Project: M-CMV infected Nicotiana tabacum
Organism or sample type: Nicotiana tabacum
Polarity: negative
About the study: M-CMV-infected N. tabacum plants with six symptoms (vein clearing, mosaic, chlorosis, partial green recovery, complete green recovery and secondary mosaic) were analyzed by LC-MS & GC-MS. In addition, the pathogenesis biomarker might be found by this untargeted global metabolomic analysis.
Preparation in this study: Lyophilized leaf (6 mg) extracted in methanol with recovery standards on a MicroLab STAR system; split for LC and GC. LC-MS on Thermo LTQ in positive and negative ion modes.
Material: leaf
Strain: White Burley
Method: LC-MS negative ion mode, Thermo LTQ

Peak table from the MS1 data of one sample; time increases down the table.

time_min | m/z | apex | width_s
4.17 | 202.2 | 7.7e2 | 4
4.17 | 944.0 | 6.9e2 | 4
4.17 | 832.3 | 6.9e2 | 4
4.17 | 895.3 | 5.5e2 | 4
4.17 | 644.4 | 5.1e2 | 11
4.17 | 441.1 | 4.9e2 | 10
4.17 | 694.9 | 4.7e2 | 4
4.17 | 909.3 | 4.6e2 | 4
4.17 | 714.2 | 4.6e2 | 4
4.17 | 365.2 | 3.0e3 | 2
4.17 | 297.4 | 3.0e3 | 2
4.17 | 154.2 | 2.0e3 | 4
4.17 | 432.8 | 1.7e3 | 3
4.17 | 741.6 | 8.3e2 | 3
4.17 | 851.4 | 7.0e2 | 6
4.17 | 364.0 | 6.9e2 | 4
4.17 | 722.6 | 6.6e2 | 6
4.17 | 463.2 | 6.5e2 | 6
4.17 | 459.4 | 6.1e2 | 6
4.17 | 713.8 | 5.6e2 | 4
4.17 | 712.9 | 5.6e2 | 3
4.17 | 998.3 | 5.5e2 | 3
4.17 | 614.6 | 5.0e2 | 3
4.18 | 152.1 | 1.9e3 | 37
4.18 | 469.4 | 1.1e3 | 3
4.18 | 471.4 | 7.5e2 | 14
4.18 | 488.5 | 7.2e2 | 2
4.18 | 531.2 | 7.0e2 | 4
4.18 | 295.3 | 7.0e2 | 7
4.18 | 375.3 | 6.3e2 | 1
4.18 | 309.2 | 6.2e2 | 10
4.18 | 523.1 | 5.8e2 | 10
4.18 | 396.3 | 5.5e2 | 3
4.18 | 493.4 | 5.5e2 | 7
4.18 | 681.0 | 5.4e2 | 7
4.18 | 507.3 | 5.2e2 | 11
4.18 | 300.8 | 4.9e2 | 3
4.19 | 489.3 | 1.7e3 | 2
4.19 | 153.1 | 1.6e3 | 17
4.19 | 541.3 | 1.3e3 | 2
4.19 | 265.2 | 6.8e2 | 2
4.19 | 314.3 | 6.4e2 | 10
4.19 | 730.9 | 4.8e2 | 7
4.20 | 275.2 | 3.2e3 | 2
4.20 | 323.2 | 1.5e3 | 2
4.20 | 801.3 | 1.4e3 | 2
4.20 | 405.3 | 1.2e3 | 3
4.20 | 315.0 | 1.1e3 | 13
4.20 | 866.3 | 7.5e2 | 4
4.20 | 359.2 | 7.3e2 | 2
4.20 | 699.5 | 7.1e2 | 5
4.20 | 515.4 | 5.7e2 | 4
4.20 | 802.7 | 2.2e3 | 5
4.20 | 142.2 | 1.1e3 | 15
4.20 | 392.5 | 8.5e2 | 6
4.20 | 863.6 | 5.7e2 | 10
4.20 | 771.3 | 4.9e2 | 7
4.20 | 533.4 | 4.8e2 | 3
4.21 | 271.2 | 1.2e3 | 3
4.21 | 272.3 | 8.6e2 | 2
4.21 | 428.4 | 6.4e2 | 4
4.21 | 848.5 | 4.6e2 | 4
4.22 | 231.1 | 1.4e3 | 13
4.22 | 427.4 | 1.1e3 | 2
4.22 | 547.4 | 5.2e2 | 8
4.23 | 144.3 | 2.0e3 | 6
4.23 | 467.3 | 1.4e3 | 3
4.23 | 252.2 | 5.4e2 | 2
4.23 | 623.3 | 4.9e2 | 9
4.24 | 376.4 | 1.1e3 | 3
4.24 | 421.1 | 7.2e2 | 3
4.24 | 490.3 | 4.8e2 | 6
4.25 | 403.2 | 1.6e3 | 3
4.25 | 433.2 | 1.1e3 | 5
4.25 | 258.5 | 7.8e2 | 3
4.25 | 623.0 | 6.3e2 | 3
4.25 | 409.0 | 6.2e2 | 3
4.25 | 132.4 | 3.1e3 | 2
4.25 | 232.1 | 3.0e3 | 27
4.25 | 272.8 | 1.9e3 | 4
4.25 | 264.8 | 1.4e3 | 11
4.25 | 223.1 | 1.2e3 | 7
4.25 | 236.3 | 1.2e3 | 5
4.25 | 206.4 | 1.2e3 | 5
4.25 | 371.4 | 1.1e3 | 4
4.25 | 372.3 | 7.6e2 | 4
4.25 | 944.7 | 6.5e2 | 4
4.25 | 431.2 | 4.6e2 | 6
4.25 | 462.7 | 4.6e2 | 9
4.26 | 250.3 | 1.8e3 | 10
4.26 | 356.5 | 1.3e3 | 4
4.26 | 351.0 | 6.6e2 | 7
4.26 | 683.2 | 6.4e2 | 6
4.26 | 437.2 | 5.9e2 | 14
4.26 | 222.1 | 5.1e2 | 18
4.26 | 579.4 | 5.0e2 | 7
4.26 | 352.1 | 4.8e2 | 4
4.26 | 463.6 | 4.7e2 | 4
4.27 | 821.3 | 3.9e3 | 3
4.27 | 834.5 | 1.5e3 | 4
4.27 | 833.3 | 1.3e3 | 6
4.27 | 614.8 | 6.3e2 | 6
4.27 | 381.0 | 5.6e2 | 12
4.27 | 887.2 | 4.7e2 | 3
4.28 | 373.0 | 7.2e2 | 7
4.28 | 668.5 | 6.1e2 | 8
4.28 | 661.1 | 6.0e2 | 3
4.28 | 637.4 | 5.4e2 | 6
4.28 | 689.5 | 5.3e2 | 9
4.28 | 434.3 | 5.3e2 | 7
4.28 | 740.8 | 4.9e2 | 6
4.28 | 851.5 | 4.8e2 | 3
4.29 | 618.5 | 3.4e3 | 2
4.29 | 144.2 | 1.8e3 | 23
4.29 | 500.8 | 6.9e2 | 7
4.29 | 448.7 | 5.6e2 | 8
4.29 | 324.5 | 5.6e2 | 11
4.29 | 699.5 | 5.3e2 | 8
4.29 | 422.7 | 5.2e2 | 9
4.29 | 640.5 | 4.9e2 | 4
4.29 | 426.4 | 4.8e2 | 11
4.30 | 541.3 | 1.5e3 | 2
4.30 | 451.4 | 1.3e3 | 3
4.30 | 335.1 | 9.1e2 | 7
4.30 | 521.4 | 5.9e2 | 7
4.30 | 338.5 | 5.1e2 | 9
4.30 | 577.3 | 5.1e2 | 9
4.31 | 770.5 | 8.6e2 | 3
4.31 | 372.6 | 7.9e2 | 3
4.31 | 966.7 | 7.2e2 | 4
4.31 | 384.8 | 6.6e2 | 3
4.31 | 540.6 | 6.0e2 | 3
4.31 | 485.0 | 5.1e2 | 5
4.31 | 349.3 | 1.5e3 | 3
4.31 | 350.4 | 9.8e2 | 3
4.31 | 308.7 | 7.4e2 | 2
4.31 | 394.9 | 6.2e2 | 18
4.31 | 988.9 | 6.2e2 | 4
4.31 | 606.8 | 5.2e2 | 4
4.31 | 320.7 | 5.2e2 | 6
4.32 | 378.7 | 5.9e2 | 7
4.32 | 592.5 | 4.7e2 | 5
4.33 | 806.4 | 8.2e2 | 4
4.33 | 313.2 | 7.1e2 | 9
4.33 | 278.7 | 6.4e2 | 3
4.33 | 714.4 | 6.2e2 | 8
4.33 | 450.5 | 6.0e2 | 3
4.33 | 643.5 | 5.8e2 | 5
4.33 | 559.3 | 5.2e2 | 9
4.34 | 383.0 | 2.1e3 | 3
4.34 | 416.9 | 6.5e2 | 7
4.34 | 339.2 | 6.2e2 | 8
4.34 | 579.3 | 5.8e2 | 4
4.34 | 739.2 | 5.2e2 | 5
4.34 | 385.2 | 5.1e2 | 9
4.34 | 543.7 | 4.7e2 | 5
4.35 | 449.2 | 8.3e2 | 8
4.35 | 645.5 | 5.5e2 | 4
4.35 | 446.5 | 4.8e2 | 4
4.36 | 215.1 | 9.4e2 | 12
4.36 | 386.6 | 7.5e2 | 21
4.36 | 90.2 | 3.1e3 | 13
4.36 | 96.3 | 1.2e3 | 4
4.36 | 350.5 | 1.0e3 | 4
4.36 | 364.7 | 8.0e2 | 9
4.36 | 445.3 | 7.1e2 | 3
4.36 | 176.2 | 6.5e2 | 23
4.36 | 382.5 | 5.5e2 | 3
4.36 | 499.4 | 5.4e2 | 9
4.36 | 492.6 | 4.9e2 | 12
4.36 | 436.3 | 4.8e2 | 13
4.36 | 463.4 | 4.6e2 | 4
4.37 | 835.4 | 3.4e3 | 2
4.37 | 715.1 | 2.7e3 | 2
4.37 | 819.4 | 2.4e3 | 3
4.37 | 761.4 | 1.2e3 | 2
4.37 | 391.2 | 6.5e2 | 2
4.37 | 140.1 | 5.1e2 | 12
4.37 | 388.6 | 4.9e2 | 9
4.37 | 858.5 | 4.7e2 | 4
4.38 | 349.2 | 2.4e3 | 3
4.38 | 762.3 | 1.0e3 | 2
4.38 | 609.2 | 6.5e2 | 2
4.38 | 717.2 | 5.4e2 | 7
4.39 | 399.3 | 2.7e3 | 2
4.39 | 579.5 | 8.7e2 | 2
4.39 | 731.4 | 7.2e2 | 4
4.39 | 533.4 | 6.9e2 | 4
4.39 | 554.5 | 6.7e2 | 7
4.39 | 368.2 | 6.7e2 | 2
4.39 | 685.6 | 6.0e2 | 4
4.39 | 507.2 | 5.9e2 | 2
4.39 | 495.2 | 4.9e2 | 18
4.40 | 351.3 | 2.8e3 | 2
4.40 | 660.1 | 1.1e3 | 1
4.40 | 532.4 | 9.4e2 | 2
4.40 | 392.2 | 8.3e2 | 3
4.40 | 581.6 | 7.1e2 | 3
4.40 | 411.3 | 6.0e2 | 14
4.40 | 681.5 | 5.4e2 | 12
4.40 | 624.8 | 5.2e2 | 3
4.40 | 294.3 | 4.8e2 | 5
4.41 | 365.1 | 3.1e3 | 2
4.41 | 409.3 | 1.8e3 | 2
4.41 | 367.2 | 1.5e3 | 5
4.41 | 659.2 | 1.5e3 | 3
4.41 | 817.6 | 1.2e3 | 5
4.41 | 516.3 | 5.4e2 | 4
4.41 | 846.5 | 5.0e2 | 4
4.41 | 561.5 | 4.9e2 | 4
4.41 | 463.0 | 4.8e2 | 5
4.41 | 662.8 | 4.8e2 | 3
4.41 | 429.3 | 4.7e2 | 22
4.41 | 671.6 | 2.9e3 | 2
4.41 | 109.0 | 2.8e3 | 163
4.41 | 401.9 | 2.5e3 | 3
4.41 | 521.4 | 1.9e3 | 3
4.41 | 435.3 | 1.4e3 | 5
4.41 | 206.5 | 1.2e3 | 3
4.41 | 237.1 | 1.1e3 | 5
4.41 | 591.2 | 9.2e2 | 4
4.41 | 585.2 | 5.6e2 | 11
4.41 | 670.5 | 5.3e2 | 3
4.41 | 472.4 | 5.3e2 | 13
4.42 | 847.4 | 3.0e3 | 3
4.42 | 841.4 | 2.2e3 | 2
4.42 | 618.5 | 2.0e3 | 3
4.42 | 863.4 | 1.7e3 | 2
4.42 | 535.3 | 1.5e3 | 4
4.42 | 886.3 | 1.1e3 | 2
4.42 | 425.3 | 1.0e3 | 2
4.42 | 591.6 | 7.4e2 | 2
4.42 | 669.7 | 6.1e2 | 5
4.42 | 908.4 | 5.8e2 | 2
4.42 | 553.5 | 5.0e2 | 5
4.43 | 869.3 | 1.9e3 | 2
4.43 | 454.5 | 1.3e3 | 2
4.43 | 885.3 | 9.7e2 | 4
4.43 | 447.5 | 5.0e2 | 4
4.43 | 952.6 | 5.0e2 | 2
4.44 | 715.2 | 2.8e3 | 3
4.44 | 568.8 | 1.7e3 | 3
4.44 | 517.4 | 1.1e3 | 4
4.44 | 891.2 | 7.7e2 | 4
4.44 | 589.3 | 6.6e2 | 18
4.45 | 362.3 | 1.4e3 | 3
4.45 | 569.2 | 1.3e3 | 3
4.45 | 301.1 | 1.1e3 | 3
4.45 | 270.3 | 8.7e2 | 2
4.45 | 465.4 | 8.3e2 | 2
4.45 | 707.7 | 7.0e2 | 4
4.45 | 645.5 | 6.8e2 | 15
4.45 | 278.5 | 6.2e2 | 11
4.45 | 587.1 | 5.8e2 | 13
4.45 | 391.3 | 5.8e2 | 8
4.45 | 84.1 | 5.5e2 | 21
4.45 | 507.1 | 5.2e2 | 4
4.45 | 571.0 | 4.8e2 | 6
4.45 | 296.4 | 4.8e2 | 20
4.45 | 537.6 | 4.6e2 | 5
4.45 | 413.0 | 1.9e3 | 2
4.45 | 437.1 | 1.3e3 | 2
4.45 | 389.0 | 1.1e3 | 2
4.45 | 305.2 | 8.8e2 | 5
4.45 | 363.3 | 6.7e2 | 4
4.45 | 361.2 | 6.7e2 | 3
4.45 | 238.3 | 5.0e2 | 11
4.45 | 730.9 | 4.9e2 | 3
4.45 | 623.5 | 4.8e2 | 6
4.45 | 377.1 | 4.6e2 | 10
4.46 | 531.2 | 8.5e2 | 3
4.46 | 618.4 | 6.5e2 | 5
4.46 | 625.7 | 5.3e2 | 4
4.46 | 398.3 | 4.9e2 | 9
4.46 | 464.8 | 4.7e2 | 7
4.47 | 207.0 | 1.7e3 | 53
4.47 | 449.1 | 7.7e2 | 8
4.47 | 518.5 | 7.0e2 | 10
4.47 | 324.9 | 4.8e2 | 3
4.47 | 475.2 | 4.8e2 | 5
4.48 | 395.1 | 2.8e3 | 3
4.48 | 228.5 | 2.3e3 | 2
4.48 | 447.1 | 1.0e3 | 4
4.48 | 334.9 | 8.1e2 | 5
4.48 | 675.4 | 6.3e2 | 3
4.48 | 725.2 | 4.7e2 | 3
4.48 | 378.5 | 4.7e2 | 5
4.48 | 609.2 | 4.6e2 | 6
4.49 | 493.4 | 1.9e3 | 3
4.49 | 307.2 | 1.7e3 | 3
4.49 | 500.9 | 8.4e2 | 7
4.49 | 357.3 | 8.4e2 | 9
4.49 | 460.4 | 5.5e2 | 6
4.49 | 497.5 | 5.5e2 | 4
4.49 | 390.4 | 5.4e2 | 4
4.49 | 571.3 | 5.2e2 | 16
4.50 | 477.3 | 8.4e2 | 4
4.50 | 478.7 | 7.6e2 | 6
4.50 | 497.3 | 6.7e2 | 4
4.50 | 573.4 | 5.7e2 | 6
4.50 | 275.1 | 5.5e2 | 4
4.50 | 435.3 | 1.0e3 | 3
4.50 | 499.0 | 8.4e2 | 3
4.50 | 455.2 | 7.9e2 | 4
4.50 | 801.3 | 7.7e2 | 2
4.50 | 421.2 | 7.1e2 | 5
4.50 | 376.4 | 6.8e2 | 2
4.50 | 393.0 | 5.7e2 | 15
4.50 | 334.2 | 5.7e2 | 4
4.50 | 383.2 | 5.4e2 | 16
4.50 | 630.5 | 5.0e2 | 3
4.51 | 465.2 | 1.3e3 | 2
4.51 | 851.5 | 6.7e2 | 3
4.52 | 409.3 | 2.2e3 | 2
4.52 | 547.0 | 9.4e2 | 2
4.52 | 537.2 | 7.2e2 | 8
4.52 | 643.3 | 6.4e2 | 5
4.52 | 503.2 | 5.7e2 | 18
4.52 | 584.3 | 5.4e2 | 4
4.52 | 346.5 | 4.6e2 | 3
4.52 | 314.3 | 4.6e2 | 13
4.53 | 285.3 | 1.3e3 | 3
4.53 | 621.4 | 7.7e2 | 5
4.53 | 817.5 | 6.3e2 | 5
4.53 | 804.6 | 5.7e2 | 9
4.53 | 286.3 | 5.2e2 | 4
4.53 | 669.3 | 4.8e2 | 2
4.53 | 356.3 | 4.6e2 | 5
4.54 | 224.2 | 6.1e2 | 6
4.54 | 397.2 | 5.6e2 | 14
4.54 | 865.9 | 5.6e2 | 6
4.54 | 489.0 | 5.5e2 | 3
4.54 | 606.8 | 5.4e2 | 10
4.55 | 187.1 | 2.6e3 | 3
4.55 | 309.2 | 2.0e3 | 5
4.55 | 206.4 | 1.6e3 | 3
4.55 | 263.1 | 9.2e2 | 2
4.55 | 321.2 | 8.5e2 | 4
4.55 | 277.2 | 7.6e2 | 6
4.55 | 328.3 | 6.9e2 | 6
4.55 | 322.4 | 6.4e2 | 4
4.55 | 554.7 | 5.7e2 | 6
4.55 | 266.5 | 5.7e2 | 13
4.55 | 532.5 | 4.9e2 | 3
4.55 | 653.1 | 4.8e2 | 5
4.55 | 384.4 | 4.6e2 | 7
4.55 | 771.4 | 3.5e3 | 2
4.55 | 325.2 | 2.0e3 | 2
4.55 | 519.5 | 1.3e3 | 11
4.55 | 317.9 | 1.2e3 | 6
4.55 | 304.5 | 6.6e2 | 13
4.55 | 372.1 | 5.6e2 | 2
4.55 | 316.9 | 5.4e2 | 6
4.55 | 713.0 | 5.3e2 | 2
4.55 | 655.0 | 4.9e2 | 10
4.55 | 406.5 | 4.8e2 | 10
4.55 | 561.5 | 4.8e2 | 5
4.55 | 515.4 | 4.6e2 | 13
4.56 | 568.9 | 1.5e3 | 7
4.56 | 334.7 | 1.1e3 | 6
4.56 | 426.9 | 7.0e2 | 2
4.56 | 731.2 | 5.8e2 | 6
4.56 | 348.3 | 5.5e2 | 7
4.56 | 298.3 | 4.7e2 | 14
4.57 | 483.3 | 7.8e2 | 5
4.57 | 379.0 | 6.6e2 | 11
4.57 | 479.2 | 6.0e2 | 5
4.58 | 714.9 | 1.4e3 | 4
4.58 | 965.3 | 1.3e3 | 3
4.58 | 685.7 | 5.9e2 | 5
4.58 | 268.2 | 5.1e2 | 8
4.58 | 448.4 | 4.8e2 | 7
4.58 | 440.8 | 4.8e2 | 4
4.58 | 498.7 | 4.7e2 | 6
4.59 | 385.3 | 2.1e3 | 3
4.59 | 357.0 | 1.7e3 | 8
4.59 | 777.3 | 7.5e2 | 3
4.59 | 639.6 | 5.6e2 | 4
4.59 | 402.2 | 5.0e2 | 5
4.60 | 250.4 | 2.0e3 | 5
4.60 | 340.6 | 9.0e2 | 5
4.60 | 425.2 | 4.9e2 | 15
4.60 | 418.5 | 4.6e2 | 7
4.60 | 563.4 | 7.8e2 | 13
4.60 | 787.3 | 6.5e2 | 4
4.61 | 393.0 | 1.1e3 | 3
4.61 | 539.5 | 1.1e3 | 7
4.61 | 661.4 | 6.4e2 | 16
4.61 | 604.8 | 5.5e2 | 5
4.61 | 492.8 | 5.3e2 | 5
4.61 | 607.7 | 5.0e2 | 9
4.61 | 462.4 | 4.6e2 | 8
4.61 | 376.5 | 4.6e2 | 4
4.61 | 620.7 | 4.6e2 | 4
4.61 | 291.2 | 4.5e2 | 11
4.62 | 582.8 | 2.8e3 | 2
4.62 | 433.2 | 1.0e3 | 8
4.62 | 431.3 | 7.1e2 | 2
4.62 | 432.4 | 6.5e2 | 4
4.62 | 561.3 | 6.0e2 | 6
